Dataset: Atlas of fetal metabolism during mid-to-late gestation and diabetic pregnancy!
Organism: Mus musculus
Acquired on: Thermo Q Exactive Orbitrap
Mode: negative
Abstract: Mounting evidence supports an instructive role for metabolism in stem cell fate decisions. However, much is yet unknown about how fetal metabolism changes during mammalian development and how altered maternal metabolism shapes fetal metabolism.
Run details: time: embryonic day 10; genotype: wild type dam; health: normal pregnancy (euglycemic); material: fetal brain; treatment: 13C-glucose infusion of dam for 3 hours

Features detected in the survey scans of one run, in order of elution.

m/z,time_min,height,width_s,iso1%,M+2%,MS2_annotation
379.0131,3.65,5.2e5,22,15,-,
161.0072,3.65,3.5e5,31,5,-,
166.0161,3.70,3.6e6,41,6,-,
89.0227,3.70,1.7e6,19,-,-,
130.0491,3.70,1.0e6,44,6,3,
134.0453,3.70,8.2e5,34,7,-,
356.0272,3.70,4.0e5,25,11,8,
142.0490,3.70,3.4e5,47,10,-,
103.0383,3.81,8.1e6,45,5,-,
92.0325,3.81,1.1e6,13,-,-,
90.0260,3.81,5.8e5,9,-,-,
181.0488,3.91,1.7e6,38,10,-,
196.0266,3.91,4.3e5,38,-,-,
178.0161,3.96,1.8e6,35,5,5,
164.0698,4.01,8.0e6,22,9,-,
89.0314,4.01,2.0e6,12,6,50,
160.0596,4.01,1.0e6,42,7,-,
89.0282,4.01,4.9e5,16,10,18,
88.9997,4.01,4.1e5,19,-,-,
89.0226,4.06,1.8e8,19,12,7,
166.0524,4.06,3.1e6,38,-,-,
190.0501,4.06,2.1e6,29,12,5,
189.0536,4.06,5.2e5,26,13,49,
187.0401,4.12,4.8e6,29,22,14,
89.0130,4.12,2.1e6,23,12,7,
186.0437,4.12,1.1e6,29,-,-,
89.0317,4.12,1.0e6,19,-,-,
92.0327,4.17,4.1e7,23,0,1,
89.0317,4.17,2.1e6,26,12,49,
89.0200,4.17,1.3e6,35,12,12,
89.0450,4.17,6.9e5,26,12,7,
166.0524,4.22,3.3e6,20,-,-,
89.0135,4.22,1.9e6,26,10,8,
135.0644,4.22,1.7e6,26,5,-,
89.0256,4.22,1.2e6,26,-,-,
89.0110,4.22,5.1e5,13,-,-,
360.0693,4.22,4.9e5,39,19,7,
89.0265,4.22,4.9e5,29,-,-,
89.0341,4.22,4.2e5,20,-,-,
89.0227,4.28,1.7e8,23,0,-,
89.0143,4.34,1.2e6,17,-,-,
89.0128,4.40,7.7e5,13,-,-,
116.0335,4.40,5.7e5,55,5,-,
89.0169,4.40,3.6e5,16,-,-,
152.0004,4.45,5.7e6,20,3,4,
193.0699,4.45,7.6e5,33,8,-,
130.0855,4.50,1.3e7,39,6,-,
128.0335,4.50,2.5e6,38,8,4,
92.0327,4.56,1.5e7,13,-,-,
146.9641,4.61,1.4e6,16,-,-,
217.0812,4.61,1.3e6,29,19,11,
103.0131,4.66,4.0e5,29,6,-,
155.0079,4.77,7.8e5,35,12,4,
187.0706,4.83,5.1e5,28,9,-,
178.0703,4.88,1.1e6,28,6,-,
144.0284,4.88,5.2e5,28,5,18,
146.0440,4.93,1.0e7,25,6,47,
139.0130,4.93,4.2e5,28,6,-,
203.0808,5.09,2.4e6,28,11,-,
124.9895,5.09,8.1e5,22,2,4,
199.0358,5.19,2.6e7,31,5,1,
75.0071,5.19,4.7e5,114,-,-,
399.0801,5.24,3.7e6,22,11,3,
221.0178,5.24,3.9e5,35,-,-,
421.0621,5.24,3.7e5,28,12,-,
391.0624,5.29,2.5e6,25,12,3,
383.0444,5.40,2.5e6,19,14,4,
191.0179,5.45,1.9e7,38,7,1,
129.0175,5.45,7.9e6,38,6,1,
163.0593,5.45,1.5e6,31,6,-,
85.0278,5.45,3.4e5,41,5,-,
116.0699,5.61,9.1e6,25,5,-,
166.0525,5.61,3.0e6,67,-,-,
152.9939,5.61,6.7e5,28,3,-,
243.0606,5.66,1.0e6,29,10,2,Pseudouridine; C9H12N2O6 [M-H]-
187.0958,5.66,4.8e5,32,9,-,
294.9916,5.87,6.1e5,48,5,3,
114.0543,5.98,1.2e7,26,6,1,
383.1203,5.98,6.9e5,16,19,-,Tyrosine; C9H11NO3 [2M+Na-2H]-
391.1523,5.98,5.3e5,19,17,-,
202.0468,5.98,4.9e5,22,10,-,
180.0648,6.04,6.0e6,26,10,-,
179.0543,6.04,5.9e5,35,8,4,
270.0638,6.04,5.1e5,22,-,-,
151.0593,6.04,3.6e5,25,7,-,
348.0850,6.09,4.9e5,19,14,10,
163.0230,6.14,8.3e5,10,-,-,
341.1697,6.14,4.9e5,19,17,-,
136.0314,6.20,8.8e5,44,16,23,
164.0369,6.20,5.6e5,19,-,-,
139.0414,6.20,4.0e5,25,-,-,
166.0525,6.25,2.3e6,13,-,-,
222.0967,6.30,3.7e6,22,8,1,
101.0227,6.30,2.4e6,22,4,-,
173.0914,6.30,2.1e6,19,7,-,
94.9789,6.30,1.5e6,250,-,-,
163.0230,6.30,1.4e6,13,-,-,
287.0505,6.35,1.8e6,29,12,3,
116.0335,6.35,9.8e5,22,4,-,
96.9680,6.41,2.2e6,10,-,-,
173.0802,6.41,3.7e5,19,-,-,
372.1126,6.46,3.5e5,22,15,-,
163.0230,6.51,1.4e6,16,5,3,
197.8062,6.51,7.3e5,22,-,-,
317.9997,6.51,7.2e5,13,11,-,
316.0018,6.51,7.1e5,13,-,-,
195.8091,6.51,5.7e5,22,-,-,
199.8033,6.51,3.5e5,22,-,-,
135.0280,6.57,2.0e7,38,-,-,
272.0529,6.57,6.5e6,19,9,33,
167.0192,6.57,3.8e6,13,6,-,
245.0417,6.57,2.5e6,35,-,-,
215.0310,6.57,1.4e6,16,16,32,
305.0432,6.57,1.4e6,22,10,4,
196.0728,6.57,1.1e6,22,7,36,
165.0386,6.62,2.2e6,31,6,2,
160.8402,6.62,1.1e6,41,-,-,
320.0902,6.62,1.0e6,16,13,-,
179.0543,6.62,7.5e5,22,8,-,
210.9996,6.62,6.7e5,19,8,-,
239.0020,6.62,5.0e5,13,-,-,
146.0804,6.62,4.1e5,25,6,-,
246.0556,6.67,1.9e6,28,7,-,
347.1010,6.67,1.4e6,19,14,-,
94.9233,6.67,9.4e5,25,-,-,
330.9170,6.67,6.1e5,25,27,44,
169.0964,6.67,5.5e5,25,9,-,
312.9066,6.67,4.7e5,25,25,49,
118.0491,6.73,1.0e7,9,-,-,
128.8903,6.73,6.0e5,19,11,104,
96.9680,6.77,2.6e7,31,1,40,
92.9263,6.77,1.2e6,25,-,-,
252.9400,6.77,5.1e5,19,-,-,
72.9415,6.77,3.8e5,16,-,-,
118.0491,6.83,6.6e7,9,4,-,
217.0468,6.83,4.8e6,22,12,35,
129.0175,6.83,3.2e6,28,5,-,
154.0258,6.83,1.6e6,12,-,-,
308.0970,6.83,1.5e6,15,15,3,
288.1185,6.83,1.3e6,15,13,-,
248.0525,6.83,9.1e5,28,28,14,
156.0228,6.83,5.7e5,12,-,-,
131.0444,6.83,5.7e5,12,8,-,
223.0669,6.83,5.6e5,22,-,-,
74.0231,6.83,5.4e5,12,-,-,
72.0074,6.83,5.2e5,12,-,-,
326.0628,6.83,4.3e5,18,-,-,
176.0547,6.83,3.9e5,16,-,-,
242.0324,6.83,3.8e5,15,-,-,
189.0863,6.83,3.7e5,15,-,-,
418.1098,6.83,3.6e5,25,17,36,
157.0349,6.88,8.5e6,15,4,-,
275.0525,6.88,3.5e6,15,12,31,
208.9329,6.88,2.4e6,28,-,-,
299.0230,6.88,1.6e6,15,6,-,
162.8373,6.88,1.2e6,41,6,29,
193.0116,6.88,1.2e6,15,-,-,
210.9299,6.88,9.6e5,28,-,-,
133.0502,6.88,8.2e5,25,-,-,
209.0285,6.88,6.8e5,28,8,-,
246.0456,6.88,6.2e5,15,-,-,
176.0078,6.88,5.9e5,12,-,-,
247.0388,6.88,5.2e5,15,-,-,
80.9151,6.88,4.5e5,15,-,-,
195.0089,6.88,4.3e5,12,-,-,
298.0266,6.88,4.2e5,12,-,-,
247.0484,6.88,4.1e5,15,-,-,
78.9172,6.88,4.0e5,15,-,-,
118.0360,6.88,3.9e5,9,-,-,
118.0640,6.88,3.9e5,9,-,-,
87.0070,6.88,3.5e5,18,-,-,
195.0492,6.93,6.1e7,15,7,1,
226.9947,6.98,2.6e6,62,7,32,
145.0124,6.98,1.2e6,82,-,-,
391.1071,6.98,7.0e5,12,-,-,
181.9642,6.98,4.0e5,12,-,-,
399.0926,6.98,3.9e5,15,-,-,
115.0019,7.03,1.2e6,24,5,-,
292.0707,7.03,7.6e5,15,9,32,
271.0025,7.03,7.5e5,30,-,-,
166.0525,7.08,1.3e6,98,-,-,
364.0898,7.08,5.4e5,21,16,10,
320.0637,7.08,3.8e5,18,-,-,
88.0387,7.13,1.9e6,9,-,-,
79.9552,7.13,8.0e5,9,-,-,
318.0939,7.18,6.0e6,18,10,2,
171.0045,7.18,3.6e6,18,3,-,
123.9915,7.18,1.1e6,30,-,-,
256.0940,7.18,5.2e5,18,8,-,
197.0203,7.18,4.2e5,21,-,-,
506.1216,7.18,4.1e5,18,15,11,
124.0055,7.23,2.1e8,21,0,4,
249.0204,7.23,2.6e7,18,4,8,
125.0088,7.23,4.8e6,21,-,-,
381.1079,7.23,2.4e6,15,12,4,
499.0483,7.23,1.8e6,18,10,15,
125.0049,7.23,1.4e6,21,-,-,
79.9552,7.23,1.3e6,15,-,-,
130.0491,7.23,6.1e5,24,7,-,
624.0621,7.23,6.0e5,18,11,17,
88.0387,7.29,1.1e7,12,6,3,
123.9900,7.29,2.4e6,21,-,-,
124.0199,7.29,2.0e6,18,-,-,
91.0487,7.29,1.0e6,22,-,-,
124.0416,7.29,7.3e5,12,-,-,
124.0151,7.29,6.5e5,15,-,-,
125.0025,7.29,6.4e5,25,-,-,
505.1030,7.29,5.6e5,19,10,11,
124.0245,7.29,5.6e5,22,-,-,
123.9945,7.29,5.2e5,15,-,-,
124.0116,7.29,4.8e5,25,-,-,
123.9689,7.29,4.2e5,24,-,-,
124.0129,7.29,3.8e5,18,-,-,
123.9965,7.33,6.5e5,18,-,-,
208.9840,7.33,5.6e5,19,-,-,
124.0426,7.33,5.1e5,15,-,-,
173.0073,7.33,5.0e5,74,-,-,
316.0324,7.33,5.0e5,25,9,11,
88.0387,7.39,9.9e6,12,6,3,
130.0603,7.39,6.0e6,21,4,-,
124.0213,7.39,1.5e6,28,-,-,
787.1121,7.39,4.3e5,21,33,16,
175.0229,7.44,2.9e7,24,6,1,
145.0600,7.44,2.7e7,21,10,6,
662.0980,7.44,3.4e6,21,28,12,
300.0377,7.44,2.4e6,21,8,4,
346.0536,7.44,2.1e6,18,17,6,
127.0494,7.44,6.7e5,21,11,7,
270.0751,7.44,5.6e5,21,12,8,
540.0504,7.44,4.2e5,21,29,-,
174.0151,7.49,3.5e6,27,3,1,
108.0107,7.49,1.3e6,21,-,-,
367.0495,7.49,4.2e5,24,13,-,
131.0443,7.54,5.6e6,21,4,-,
371.0808,7.54,9.2e5,21,14,-,
113.0338,7.54,4.2e5,21,-,-,
165.0175,7.59,4.5e6,21,8,-,
154.0603,7.59,2.4e6,21,7,-,
121.0277,7.59,1.0e6,64,8,-,
431.0884,7.64,4.0e6,15,15,8,
94.9789,7.64,1.4e6,127,-,-,
218.0652,7.64,1.4e6,21,23,20,
613.1566,7.69,4.2e5,12,42,-,
146.0439,7.74,3.2e7,9,-,-,
306.0748,7.74,3.2e7,21,11,4,
96.9679,7.74,4.8e6,9,-,-,
152.5327,7.74,1.3e6,21,11,-,
263.0076,7.74,3.5e5,18,-,-,
188.0546,7.79,3.8e6,18,10,6,
231.0606,7.79,1.2e6,18,10,4,
489.1396,7.79,6.9e5,18,16,-,
146.0368,7.79,4.4e5,21,-,-,
214.0469,7.84,7.0e6,18,5,1,
161.0436,7.84,1.5e6,21,8,6,
261.0713,7.84,1.1e6,18,18,10,
78.9573,7.84,1.1e6,9,-,-,
146.0234,7.84,7.3e5,12,-,-,
146.0508,7.84,4.7e5,21,-,-,
146.0439,7.89,9.8e7,15,-,-,
147.0474,7.89,2.0e7,21,-,-,
148.0507,7.89,1.9e7,18,17,4,
128.0335,7.89,4.1e6,21,17,15,
329.1099,7.89,2.7e6,15,27,19,
102.0543,7.89,2.5e6,18,-,-,
104.0335,7.89,1.2e6,24,12,3,
103.0576,7.89,5.8e5,18,-,-,
365.1224,7.89,4.1e5,18,-,-,
200.0546,7.89,3.9e5,18,-,-,
244.0576,7.94,3.0e7,21,6,1,
96.9678,7.94,2.1e7,18,-,-,
182.0569,7.94,7.0e6,18,6,-,
122.9834,7.94,1.4e6,18,-,-,
427.1224,7.94,9.1e5,18,13,-,
110.9834,7.94,9.0e5,18,-,-,
152.0099,7.94,7.5e5,21,-,-,
280.0340,7.94,7.4e5,18,-,-,
146.0393,7.94,6.5e5,18,-,-,
225.0628,7.94,5.9e5,21,6,-,
146.0499,7.94,5.5e5,18,-,-,
168.0412,7.94,5.1e5,24,-,-,
200.0675,7.94,3.8e5,18,-,-,
74.0231,7.99,7.5e5,18,5,-,
343.1253,8.04,5.2e5,18,12,-,
174.0389,8.09,5.0e7,18,10,6,
132.0284,8.09,2.1e7,22,18,11,
160.0597,8.09,1.0e7,18,6,1,
130.0491,8.09,9.2e5,18,9,20,
115.0018,8.09,4.8e5,21,15,-,
114.0178,8.09,4.3e5,18,-,-,
134.0453,8.14,1.6e6,22,7,2,
87.0070,8.14,5.4e5,15,-,-,
135.0384,8.14,4.6e5,16,8,-,
166.0274,8.14,3.8e5,22,-,-,
174.0124,8.14,3.4e5,18,-,-,
159.0280,8.20,1.3e6,22,6,-,
300.0472,8.20,3.7e5,22,11,-,
147.0281,8.30,9.6e6,35,5,1,
129.0175,8.30,6.3e6,31,5,1,
171.0046,8.30,1.9e6,16,7,2,
487.0970,8.30,1.1e6,19,19,7,
87.0070,8.30,8.3e5,25,-,-,
111.0069,8.30,6.9e5,31,6,-,
274.1030,8.30,5.4e5,16,15,7,
165.0386,8.30,4.8e5,35,6,-,
191.0179,8.35,1.5e7,31,7,1,
209.0286,8.35,7.0e6,28,-,-,
363.0314,8.35,5.1e5,16,16,9,
381.0418,8.35,4.0e5,16,24,-,
429.0554,8.35,3.5e5,19,13,-,
401.0548,8.40,4.0e6,22,13,4,
419.0654,8.40,2.9e6,22,13,59,
383.0445,8.40,2.1e6,22,14,4,
323.0266,8.45,4.3e5,22,22,14,
210.0269,8.51,2.2e7,19,4,1,
78.9574,8.51,2.1e6,22,-,-,
192.0162,8.51,1.7e6,19,-,-,
302.5318,8.51,1.5e6,19,23,-,
632.0964,8.51,4.8e5,16,-,-,
120.9790,8.51,3.9e5,19,-,-,
606.0707,8.56,8.7e6,19,27,13,
166.0127,8.56,1.1e6,22,8,-,
175.0230,8.56,6.8e5,22,19,12,
298.0221,8.56,3.5e5,31,9,-,
140.0099,8.61,8.6e6,10,-,-,
117.0176,8.61,2.8e6,19,14,9,
426.0198,8.61,2.5e6,22,17,8,
112.0386,8.61,6.1e5,25,12,5,
351.0455,8.67,5.8e5,13,-,-,
190.0162,8.67,4.7e5,22,-,-,
140.0099,8.72,2.3e7,16,2,1,
281.0293,8.72,2.1e6,13,-,-,
145.0124,8.77,1.4e7,16,-,-,
101.0226,8.77,3.4e6,16,-,-,
146.0157,8.77,2.9e6,16,-,-,
147.0191,8.77,2.8e6,16,-,-,
102.0260,8.77,9.3e5,16,-,-,
307.0054,8.82,5.4e5,16,-,-,
242.9895,8.82,5.0e5,13,-,-,
161.0072,8.82,4.3e5,19,-,-,
237.9871,8.88,3.4e6,19,2,2,
288.9950,8.88,5.5e5,19,6,-,
531.9160,8.88,4.9e5,16,-,-,
335.9636,8.88,4.8e5,16,-,-,
433.9398,8.88,3.7e5,16,-,-,
629.8924,8.88,3.4e5,13,-,-,
78.9573,8.93,9.5e6,13,-,-,
96.9786,8.93,1.1e6,13,-,-,
96.9582,8.93,1.0e6,16,-,-,
96.9711,8.93,7.0e5,23,-,-,
194.9758,8.93,6.4e5,16,-,-,
96.9705,8.93,4.7e5,19,-,-,
194.9520,8.93,3.4e5,16,-,-,
96.9551,8.93,3.4e5,13,-,-,
96.9678,8.98,1.1e8,20,0,1,
194.9446,8.98,8.6e7,19,0,2,
292.9218,8.98,3.5e7,23,1,2,
176.9341,8.98,2.3e7,19,0,1,
390.8980,8.98,5.7e6,26,1,3,
488.8741,8.98,1.4e6,26,-,-,
158.9235,8.98,7.5e5,19,-,-,
103.0019,8.98,4.3e5,19,-,-,
216.9266,8.98,4.1e5,42,-,-,
78.9573,9.04,9.6e6,20,-,-,
96.9574,9.04,1.1e6,19,-,-,
96.9792,9.04,8.8e5,20,-,-,
586.8504,9.04,4.9e5,26,-,-,
133.0123,9.09,4.1e7,10,-,-,
179.0542,9.09,5.9e6,17,6,1,
512.8193,9.09,1.9e6,32,5,5,
445.0503,9.09,1.8e6,17,15,5,
414.8434,9.09,5.6e5,32,-,-,
277.0316,9.09,3.9e5,20,-,-,
134.0157,9.15,1.1e7,17,4,10,
135.0191,9.15,6.9e6,17,17,1,
115.0019,9.15,4.0e6,20,14,8,
230.9894,9.15,9.1e5,20,22,13,
610.7959,9.15,8.7e5,32,8,7,
133.0285,9.15,5.6e5,10,15,12,
133.0297,9.20,4.3e5,20,-,-,
132.9969,9.20,4.1e5,16,-,-,
133.0072,9.20,3.7e5,16,-,-,
259.0208,9.20,3.5e5,26,29,-,
168.9889,9.26,2.4e6,16,11,10,
266.9661,9.26,1.3e6,16,11,6,
165.0175,9.26,1.3e6,20,9,-,
171.9989,9.26,4.6e5,16,-,-,
364.9422,9.26,3.6e5,16,-,-,
412.8797,9.31,7.1e5,33,-,-,
314.9035,9.31,4.1e5,42,-,-,
304.9897,9.37,1.1e6,23,6,2,
377.0104,9.37,7.7e5,19,20,13,
207.0130,9.42,1.0e7,29,6,1,
135.0195,9.42,1.3e6,13,-,-,
423.0199,9.42,8.9e5,16,14,-,
314.0170,9.42,5.8e5,26,8,4,
571.0642,9.42,4.2e5,19,27,16,
565.0442,9.48,2.0e6,19,41,-,
404.0115,9.48,7.2e5,16,11,-,
567.0507,9.48,6.1e5,19,-,-,
415.0342,9.48,5.5e5,23,14,4,
